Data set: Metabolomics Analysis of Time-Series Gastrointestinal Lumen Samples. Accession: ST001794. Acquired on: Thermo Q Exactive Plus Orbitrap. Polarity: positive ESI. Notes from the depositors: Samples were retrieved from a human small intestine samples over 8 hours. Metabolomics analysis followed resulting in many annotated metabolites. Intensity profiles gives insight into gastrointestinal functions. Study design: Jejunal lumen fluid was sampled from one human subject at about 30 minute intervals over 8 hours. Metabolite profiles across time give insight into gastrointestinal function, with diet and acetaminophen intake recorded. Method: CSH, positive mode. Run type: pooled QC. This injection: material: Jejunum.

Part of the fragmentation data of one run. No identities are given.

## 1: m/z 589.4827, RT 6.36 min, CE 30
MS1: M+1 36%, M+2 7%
# small
361.2726
# large
589.4823

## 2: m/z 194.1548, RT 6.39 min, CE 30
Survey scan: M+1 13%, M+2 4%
# small
98.0602 135.0444
# large
194.1546

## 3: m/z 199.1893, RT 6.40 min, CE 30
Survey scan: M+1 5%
# small
74.0966 100.0760
# large
199.1893

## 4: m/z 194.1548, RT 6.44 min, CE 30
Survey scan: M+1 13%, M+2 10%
# small
98.0602 135.0446
# large
194.1546

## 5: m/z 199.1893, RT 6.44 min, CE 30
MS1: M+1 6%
# small
74.0966
# large
199.1894

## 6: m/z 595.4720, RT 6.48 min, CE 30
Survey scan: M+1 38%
# small
148.8625
# large
595.4716

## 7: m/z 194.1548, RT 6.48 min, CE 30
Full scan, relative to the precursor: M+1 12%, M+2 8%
# small
98.0602 135.0446
# large
194.1546

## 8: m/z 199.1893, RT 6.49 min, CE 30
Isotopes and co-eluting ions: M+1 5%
# small
74.0966 100.0758
# large
199.1895

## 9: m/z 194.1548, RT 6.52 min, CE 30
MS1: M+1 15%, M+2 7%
# small
98.0603 135.0446
# large
194.1547

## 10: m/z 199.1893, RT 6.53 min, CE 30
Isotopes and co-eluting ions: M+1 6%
# small
74.0966 83.0856 84.0889
# large
199.1894

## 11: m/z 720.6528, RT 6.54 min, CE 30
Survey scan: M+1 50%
# small
579.5351
# medium
85.1015
# large
102.1281

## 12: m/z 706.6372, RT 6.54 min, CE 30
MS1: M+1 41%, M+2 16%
# medium
71.0858
# large
88.1124

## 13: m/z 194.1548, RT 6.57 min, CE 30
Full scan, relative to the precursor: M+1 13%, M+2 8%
# small
98.0602 135.0446
# large
194.1546

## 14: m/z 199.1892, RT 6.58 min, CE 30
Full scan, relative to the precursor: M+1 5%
# small
74.0965 84.0889 100.0760
# large
199.1893

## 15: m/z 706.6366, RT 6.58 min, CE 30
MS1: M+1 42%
# small
117.0081 306.0787
# medium
71.0858
# large
88.1124

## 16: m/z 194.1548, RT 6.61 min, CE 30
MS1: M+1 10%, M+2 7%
# small
98.0606 135.0445
# large
194.1547

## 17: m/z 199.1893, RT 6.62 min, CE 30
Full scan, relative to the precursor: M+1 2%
# small
74.0967
# large
199.1895

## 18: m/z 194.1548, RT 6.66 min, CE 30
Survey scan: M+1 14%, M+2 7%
# small
98.0603 135.0445
# large
194.1547

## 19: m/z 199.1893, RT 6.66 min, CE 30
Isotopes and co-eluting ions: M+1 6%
# small
74.0965 83.0858
# large
199.1894

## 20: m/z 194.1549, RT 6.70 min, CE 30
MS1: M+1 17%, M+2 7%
# small
98.0603 135.0445
# large
194.1546

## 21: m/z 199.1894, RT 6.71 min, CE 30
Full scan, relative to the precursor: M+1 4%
# small
74.0965
# large
199.1895

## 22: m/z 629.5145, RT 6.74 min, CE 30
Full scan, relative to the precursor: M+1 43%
# small
201.0689
# large
629.5143

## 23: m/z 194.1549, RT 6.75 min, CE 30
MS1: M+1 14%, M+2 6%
# small
98.0604 135.0444
# large
194.1547

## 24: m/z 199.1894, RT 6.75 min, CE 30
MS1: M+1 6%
# small
74.0966
# large
199.1895

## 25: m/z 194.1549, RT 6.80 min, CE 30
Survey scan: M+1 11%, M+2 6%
# small
98.0603 135.0445
# large
194.1548

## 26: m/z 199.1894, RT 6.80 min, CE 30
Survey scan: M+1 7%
# small
74.0966 83.0860 111.1170
# large
199.1894

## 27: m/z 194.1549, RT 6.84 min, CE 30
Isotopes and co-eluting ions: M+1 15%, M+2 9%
# small
98.0604 135.0446
# large
194.1548

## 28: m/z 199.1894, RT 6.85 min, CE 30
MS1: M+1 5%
# small
74.0967 100.0759
# large
199.1895

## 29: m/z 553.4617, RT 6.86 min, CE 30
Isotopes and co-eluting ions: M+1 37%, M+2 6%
# large
553.4612

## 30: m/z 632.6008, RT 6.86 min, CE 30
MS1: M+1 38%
# small
197.0327 304.1920
# medium
85.1014
# large
102.1281

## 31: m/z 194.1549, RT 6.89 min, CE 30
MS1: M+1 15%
# small
98.0603 135.0446
# large
194.1548

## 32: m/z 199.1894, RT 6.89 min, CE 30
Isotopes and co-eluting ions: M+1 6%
# small
74.0967 100.0761
# large
199.1895

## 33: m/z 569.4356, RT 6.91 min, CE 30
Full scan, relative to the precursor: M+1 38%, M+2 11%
# small
186.8071 382.8483 446.7707
# medium
304.1754
# large
569.4393

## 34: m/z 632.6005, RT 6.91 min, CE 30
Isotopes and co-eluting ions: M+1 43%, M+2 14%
# medium
85.1015
# large
102.1281

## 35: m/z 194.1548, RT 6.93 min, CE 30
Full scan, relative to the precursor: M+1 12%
# small
98.0602 135.0446
# large
194.1547

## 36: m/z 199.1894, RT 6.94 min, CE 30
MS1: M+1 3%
# small
74.0967 83.0858
# large
199.1895

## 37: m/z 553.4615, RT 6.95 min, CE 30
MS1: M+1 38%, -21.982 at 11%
# small
138.3594
# large
553.4613

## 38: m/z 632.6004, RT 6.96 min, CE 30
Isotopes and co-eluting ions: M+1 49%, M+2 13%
# small
80.4894 182.2404 184.8499 202.5612
# medium
85.1015
# large
102.1281

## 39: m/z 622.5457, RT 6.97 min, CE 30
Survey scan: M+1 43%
# small
304.1873 330.3061 565.2354
# large
622.5451

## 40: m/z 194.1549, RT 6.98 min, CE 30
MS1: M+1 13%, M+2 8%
# small
98.0603 135.0446
# large
194.1547
